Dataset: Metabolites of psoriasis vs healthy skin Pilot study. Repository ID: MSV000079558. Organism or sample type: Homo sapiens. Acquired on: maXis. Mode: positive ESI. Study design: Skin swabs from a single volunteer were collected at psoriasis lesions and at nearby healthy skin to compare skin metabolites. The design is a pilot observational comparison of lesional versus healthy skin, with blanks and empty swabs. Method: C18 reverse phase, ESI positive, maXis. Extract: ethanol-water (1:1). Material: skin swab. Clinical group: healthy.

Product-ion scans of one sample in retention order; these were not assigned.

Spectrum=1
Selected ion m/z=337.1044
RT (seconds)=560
m/e|Int. (%)
168.0413|29
181.9529|23
190.8999|26
200.9739|29
214.8689|22
251.1339|20
268.1506|18
278.1879|14
319.1681|26
319.1929|21
335.1717|23
337.1035|100

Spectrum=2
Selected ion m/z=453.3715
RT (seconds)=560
m/e|Int. (%)
95.0862|50
133.1003|27
137.1298|39
175.1502|33
179.1768|52
185.1299|30
188.1563|29
191.1859|44
203.1800|34
213.1658|42
216.1838|27
227.1382|33
233.1456|26
245.1496|27
393.3561|100
394.3584|28
407.3387|38
453.3698|73

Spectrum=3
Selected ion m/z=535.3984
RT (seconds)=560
m/e|Int. (%)
113.1364|11
167.1072|15
223.1294|10
253.1320|13
254.2402|9
256.2666|21
280.2607|11
332.8465|12
378.8352|9
405.2710|9
418.9229|11
424.7042|13
432.8299|11
438.7851|9
518.4752|11
518.5070|16
533.3662|14
535.3963|100

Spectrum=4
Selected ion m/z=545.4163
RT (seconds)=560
m/e|Int. (%)
120.0846|38
137.1046|43
145.0996|47
252.1588|52
261.1465|37
263.1575|34
284.8152|41
286.8418|41
289.1762|39
291.1913|45
338.3163|35
394.0402|35
397.3421|40
412.3371|49
457.2351|38
543.3985|79
543.4554|52
545.4182|100

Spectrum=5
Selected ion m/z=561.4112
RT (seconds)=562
m/e|Int. (%)
99.1255|12
145.1044|14
193.1271|10
194.1230|14
215.1487|12
226.9504|23
233.1669|12
255.2682|12
257.1807|15
261.1298|12
289.1899|11
314.2681|11
423.3451|13
455.2691|12
541.4476|11
559.3810|20
559.4296|12
561.4095|100

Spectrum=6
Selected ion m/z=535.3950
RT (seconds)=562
m/e|Int. (%)
90.9773|13
101.0706|16
117.0907|13
186.8823|15
202.8665|12
205.1579|13
249.1468|14
314.3069|14
335.1935|13
370.0149|15
460.8853|12
469.7835|16
506.1913|12
521.4171|12
532.4741|20
533.3765|12
533.4111|12
535.3972|100

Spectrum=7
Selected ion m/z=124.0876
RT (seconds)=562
m/e|Int. (%)
83.0608|7
110.0411|9
115.1221|7
124.0875|100

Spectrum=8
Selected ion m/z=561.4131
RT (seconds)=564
m/e|Int. (%)
106.0654|15
109.0985|13
157.0856|15
158.9603|13
193.1328|13
226.9526|13
243.8970|16
255.2716|13
262.2620|13
263.1631|13
277.1412|18
404.7351|13
477.3501|16
523.4485|13
545.5216|14
554.3324|17
559.4041|18
561.4122|100

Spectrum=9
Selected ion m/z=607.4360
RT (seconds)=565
m/e|Int. (%)
77.0586|7
97.1032|7
117.0950|8
133.0843|6
178.1226|7
183.1324|8
266.1621|8
293.1759|7
313.2752|7
412.3636|10
425.0608|8
426.7634|7
539.3867|7
603.8044|8
604.4667|9
604.9348|7
605.4379|19
607.4325|100

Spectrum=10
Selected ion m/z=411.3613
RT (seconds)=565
m/e|Int. (%)
105.0666|16
145.1068|10
145.9054|9
153.9545|14
189.1612|14
191.8942|14
216.9341|14
240.8454|10
273.2300|17
290.0475|12
296.8636|10
353.3284|21
363.0009|14
365.3112|14
366.3949|18
394.3995|9
409.3353|9
411.3648|100

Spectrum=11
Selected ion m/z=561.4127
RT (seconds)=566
m/e|Int. (%)
96.9191|7
97.1052|8
125.1341|6
148.9734|6
216.9194|7
298.2592|7
341.2956|6
361.3023|6
413.3874|7
482.7029|7
490.3765|6
514.8469|6
526.4454|8
527.4858|8
542.2484|6
556.4312|6
559.4045|13
561.4141|100

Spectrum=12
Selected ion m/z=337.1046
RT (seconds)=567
m/e|Int. (%)
83.0844|23
107.9656|7
168.0388|29
200.8585|7
201.9983|6
223.1028|19
279.2833|19
290.8592|19
322.3262|15
334.7389|12
335.1974|19
337.1040|100

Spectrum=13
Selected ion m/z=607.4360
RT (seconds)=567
m/e|Int. (%)
118.0910|21
123.1186|22
157.1180|22
190.9014|22
227.1893|20
228.0651|22
238.9487|21
241.9512|26
254.2467|22
293.9526|21
347.2120|22
378.2282|26
413.3673|20
427.7826|26
436.8429|23
469.3531|23
604.5131|22
607.4327|100

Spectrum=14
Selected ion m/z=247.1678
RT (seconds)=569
m/e|Int. (%)
80.9474|85
124.0855|100
155.9688|31
161.9590|25
188.9917|26
189.1110|37
222.9899|24

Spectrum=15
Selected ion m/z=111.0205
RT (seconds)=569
m/e|Int. (%)
92.9504|47
97.0063|12
98.0102|58
100.0142|57
101.9879|25
106.0141|100
106.0693|18
107.0091|50
109.0181|63
111.0191|73

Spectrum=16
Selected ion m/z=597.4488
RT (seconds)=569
m/e|Int. (%)
83.0825|9
90.9773|10
157.1053|8
161.0972|9
163.1475|10
173.0908|8
183.1088|8
189.1309|10
226.9512|18
237.1387|11
297.3086|11
385.7456|9
411.3613|100
411.8887|10
412.3666|29
565.4184|8
565.4987|10
579.5209|9

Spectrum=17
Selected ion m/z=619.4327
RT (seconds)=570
m/e|Int. (%)
108.0832|14
171.1036|10
171.1712|9
177.1552|11
185.0874|13
199.1628|11
231.1947|10
255.1346|10
263.1622|11
285.2579|11
289.0544|11
347.2188|9
361.2338|9
393.3535|10
411.3619|14
449.3159|11
617.4616|13
619.4294|100

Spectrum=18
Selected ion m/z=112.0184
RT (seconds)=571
m/e|Int. (%)
83.0608|38
88.0023|42
97.0111|43
106.0142|45
107.0134|41
109.0180|100
112.0185|39

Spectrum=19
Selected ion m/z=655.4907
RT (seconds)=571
m/e|Int. (%)
121.1020|38
149.1335|30
152.0978|29
158.9623|27
166.1295|29
193.1244|31
205.1295|26
216.9223|31
221.1502|26
233.1578|29
237.1513|42
285.2616|27
373.1035|26
401.2365|93
411.3618|100
412.3676|39
448.3141|28
540.5137|34

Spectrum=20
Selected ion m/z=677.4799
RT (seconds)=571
m/e|Int. (%)
145.1236|25
146.1288|24
216.9194|28
267.1194|25
297.1753|28
326.1527|28
361.2116|29
361.2418|26
371.2932|29
379.2467|27
396.3658|29
407.3186|43
660.6645|30
674.4879|26
674.5227|27
674.9810|26
675.4991|31
677.4725|100

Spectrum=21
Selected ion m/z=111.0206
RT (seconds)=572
m/e|Int. (%)
78.9972|7
97.0103|53
100.0102|85
106.0163|44
108.9179|23
108.9386|21
109.0237|100

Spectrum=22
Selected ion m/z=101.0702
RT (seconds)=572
m/e|Int. (%)
100.0957|20
100.1156|24
101.0718|100

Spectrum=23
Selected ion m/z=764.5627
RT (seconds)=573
m/e|Int. (%)
153.0924|23
199.1491|23
205.0470|22
261.2263|22
277.1743|24
312.3048|23
313.2330|23
320.2772|26
325.1806|24
367.2021|24
386.2969|24
525.3422|33
602.4326|26
695.6306|27
705.4752|24
761.5411|32
762.5091|24
764.5668|100

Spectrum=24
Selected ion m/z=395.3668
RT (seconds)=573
m/e|Int. (%)
83.0844|19
105.0666|19
117.0713|20
119.0933|20
133.1023|20
145.1034|19
147.1169|18
158.9636|24
162.0829|16
171.1167|21
173.0151|16
190.0207|17
193.1962|19
226.9513|26
227.1842|18
377.3393|17
393.3617|26
395.3676|100

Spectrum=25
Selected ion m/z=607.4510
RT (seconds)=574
m/e|Int. (%)
177.1078|19
249.1405|19
261.1459|17
301.8922|15
308.2882|15
321.2634|21
393.8547|15
396.3719|18
409.7697|16
414.3686|17
525.2372|16
575.4513|15
604.4336|17
605.0750|23
605.4396|34
605.5543|16
605.8430|19
607.4579|100

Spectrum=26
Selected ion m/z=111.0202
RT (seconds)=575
m/e|Int. (%)
88.0039|67
97.0081|67
100.0142|52
104.9118|64
106.0142|100
109.0190|96
111.0193|54

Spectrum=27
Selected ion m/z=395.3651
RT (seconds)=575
m/e|Int. (%)
90.9762|79
112.1217|55
123.1208|47
147.1182|49
159.1153|94
160.1174|59
172.1143|45
211.1581|55
226.9492|63
227.9540|46
255.2081|70
261.1075|42
270.8628|42
280.8069|44
350.3380|65
372.2018|56
379.3347|49
395.3693|100

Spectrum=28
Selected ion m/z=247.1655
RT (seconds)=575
m/e|Int. (%)
80.9510|50
104.9994|10
124.0869|100
125.0896|34
148.0903|44
150.1111|44
200.8669|37
204.9759|33
222.9840|36

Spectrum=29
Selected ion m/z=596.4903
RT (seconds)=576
m/e|Int. (%)
167.1026|11
169.0839|10
213.1038|15
226.9492|11
277.1812|10
294.9487|12
295.1969|11
314.2719|11
337.2825|11
409.3877|13
411.3616|100
411.3987|13
427.7497|11
526.6691|11
571.6287|10
572.2753|12
593.4294|16
594.5045|12

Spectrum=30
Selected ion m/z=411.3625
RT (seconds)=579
m/e|Int. (%)
97.1070|27
141.1375|16
158.9697|22
163.1476|24
175.1106|28
184.8921|24
185.1388|16
186.2224|20
190.9012|17
208.9078|23
216.9310|19
221.0495|20
239.1821|17
273.2594|27
368.8301|17
388.7816|17
409.2303|18
411.3665|100

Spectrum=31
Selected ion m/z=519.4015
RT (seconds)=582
m/e|Int. (%)
158.9672|8
168.1391|8
188.9068|8
190.9028|13
198.9750|8
207.0271|8
212.0948|8
216.9222|15
263.1635|56
264.1646|13
274.9873|9
282.8055|8
294.8902|8
358.3606|8
377.3506|9
475.9476|8
496.8065|8
519.4026|100

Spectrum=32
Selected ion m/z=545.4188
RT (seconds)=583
m/e|Int. (%)
133.0887|23
199.1713|18
216.9222|14
233.1172|100
239.0591|21
242.2169|14
251.1526|22
253.8756|23
259.1353|14
265.2707|22
306.8899|18
312.8317|16
352.8014|15
398.3768|16
434.7548|16
487.3871|25
543.3879|14
545.4172|62

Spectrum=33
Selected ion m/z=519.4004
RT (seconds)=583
m/e|Int. (%)
147.0145|13
190.9020|16
226.9513|18
236.9278|17
262.9642|17
263.1626|100
264.1691|20
266.1231|11
282.8927|11
290.8319|12
308.8330|13
352.8876|16
355.8814|12
384.2755|11
516.3813|12
517.1815|12
517.3600|14
519.3997|67

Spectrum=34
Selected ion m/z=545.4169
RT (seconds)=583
m/e|Int. (%)
89.0611|22
90.9774|28
107.9677|22
175.0345|19
175.9509|18
201.1515|17
226.9585|23
233.1186|72
263.1600|36
264.1680|18
285.8192|22
308.9079|27
352.8129|27
410.3776|19
412.8499|20
431.3753|22
543.3897|39
545.4177|100

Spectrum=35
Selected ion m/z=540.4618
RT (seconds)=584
m/e|Int. (%)
151.1065|43
193.1310|51
198.8826|42
203.0648|42
211.1380|70
236.2368|62
238.2547|47
239.2591|52
250.2524|73
257.1489|47
264.2868|45
269.2749|44
282.2845|51
284.8185|55
505.4742|52
522.4793|100
537.5368|42
538.3021|46

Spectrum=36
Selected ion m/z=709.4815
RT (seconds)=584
m/e|Int. (%)
80.9510|81
127.1076|61
169.1952|59
203.1045|84
214.1352|68
261.1363|62
283.2697|100
287.1618|65
313.1978|59
321.2029|60
408.1375|66
452.8208|60
499.7979|66
673.4948|88
674.5178|84
705.0105|64
707.5889|67
707.6257|61

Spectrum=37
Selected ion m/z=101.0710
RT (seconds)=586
m/e|Int. (%)
101.0006|37
101.0705|100
101.1105|42
101.2645|25

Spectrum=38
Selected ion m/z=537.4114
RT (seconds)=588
m/e|Int. (%)
82.9449|7
175.1344|8
192.1008|7
195.1463|6
262.9738|7
279.1967|6
302.8290|7
330.8582|7
342.7955|6
368.0824|6
398.0041|8
401.7528|8
464.5029|8
488.8983|8
534.4149|10
535.3818|6
535.4264|6
537.4138|100

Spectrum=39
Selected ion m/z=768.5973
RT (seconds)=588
m/e|Int. (%)
95.0843|19
110.1057|26
133.0888|22
153.0923|20
190.0124|19
201.1796|22
226.9542|27
231.2190|19
255.2114|36
269.2292|22
283.2538|19
308.2672|20
340.9871|27
354.2294|23
408.2900|23
765.2634|24
765.6002|36
768.5953|100

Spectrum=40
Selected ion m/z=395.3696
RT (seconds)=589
m/e|Int. (%)
90.9762|45
107.0833|26
133.1026|31
158.9652|72
159.1187|37
162.1335|35
185.1281|24
190.8958|26
190.9205|24
200.1546|31
204.0915|24
226.9506|70
241.1971|26
256.9512|26
290.0831|31
291.2965|30
393.2119|38
395.3692|100

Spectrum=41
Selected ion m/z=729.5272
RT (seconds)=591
m/e|Int. (%)
114.0729|20
151.0795|23
231.1797|17
251.1653|19
262.1651|16
415.1796|20
446.2537|16
469.2578|17
551.8353|16
560.3673|18
596.4745|16
661.4860|21
724.6487|20
726.4639|21
726.8283|21
727.5306|20
727.5695|22
729.5280|100

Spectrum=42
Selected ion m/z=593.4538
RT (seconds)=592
m/e|Int. (%)
133.0820|27
199.1654|23
200.2052|26
203.1838|25
268.9618|23
278.1414|24
295.0953|24
320.8573|27
335.2700|27
377.2080|24
381.3503|53
396.3679|27
405.2469|22
494.6027|22
577.5037|23
590.3949|31
591.4393|39
593.4578|100

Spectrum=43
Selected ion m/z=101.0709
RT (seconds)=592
m/e|Int. (%)
96.1262|8
98.0103|27
101.0717|100

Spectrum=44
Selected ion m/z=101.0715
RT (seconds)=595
m/e|Int. (%)
83.9511|28
98.0065|38
98.0872|41
101.0704|100

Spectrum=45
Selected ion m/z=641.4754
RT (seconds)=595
m/e|Int. (%)
140.9063|11
141.1684|12
167.1073|11
200.9527|10
226.9497|10
242.8520|10
267.0939|9
291.9452|8
336.9322|9
357.2707|11
362.9254|10
393.3582|11
508.4620|10
568.2687|9
607.4348|10
638.5333|9
639.5032|12
641.4772|100

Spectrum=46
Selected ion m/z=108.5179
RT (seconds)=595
m/e|Int. (%)
98.9613|100
99.5119|94

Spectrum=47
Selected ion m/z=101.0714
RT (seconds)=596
m/e|Int. (%)
79.5352|6
101.0705|100

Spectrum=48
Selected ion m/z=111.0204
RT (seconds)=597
m/e|Int. (%)
80.0235|13
84.9429|16
87.0056|11
88.0040|46
88.0232|35
88.0465|12
89.0001|17
92.9485|14
97.0093|49
98.0068|26
99.0156|24
100.0119|65
101.0110|19
106.0159|43
107.0152|24
107.9448|13
109.0190|100
111.0198|11

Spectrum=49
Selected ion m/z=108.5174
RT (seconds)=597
m/e|Int. (%)
75.0388|3
87.0055|8
88.0023|4
90.9459|7
96.0111|13
97.0110|4
98.0132|100
98.9572|9
99.0126|11
100.0133|13
100.0300|15

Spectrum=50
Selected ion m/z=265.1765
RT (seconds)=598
m/e|Int. (%)
102.9579|48
122.0729|53
122.9641|50
142.0956|42
156.8886|60
166.0988|80
202.8909|79
202.9286|41
206.1419|59
207.1208|100
214.9182|45
220.9076|44
229.8998|50
242.9135|42
248.9082|70
255.0394|52
257.9047|47
265.1777|47

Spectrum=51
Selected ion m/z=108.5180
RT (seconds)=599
m/e|Int. (%)
74.9407|9
78.0002|16
86.0078|18
87.0062|25
88.0209|16
89.0084|17
90.9462|17
91.9678|11
96.0081|39
97.0120|20
97.0267|15
98.0122|100
98.9428|18
100.0120|22
100.0936|10
101.0945|14
102.9559|12
107.0141|34

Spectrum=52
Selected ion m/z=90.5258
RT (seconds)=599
m/e|Int. (%)
79.0181|15
80.0092|2
83.0988|7
84.0602|7
87.0114|7
87.9444|4
88.0227|100
88.8753|5

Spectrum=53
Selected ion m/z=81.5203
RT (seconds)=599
m/e|Int. (%)
79.0179|100
80.0145|9

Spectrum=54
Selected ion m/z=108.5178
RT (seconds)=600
m/e|Int. (%)
76.9991|10
78.0019|14
83.8944|12
86.0059|43
87.0030|100
88.0245|10
88.8752|11
89.0089|21
89.9648|10
90.9473|29
95.0091|19
96.0086|97
97.0104|19
97.9629|10
98.0128|76
99.0138|28
100.0187|11
105.0195|17
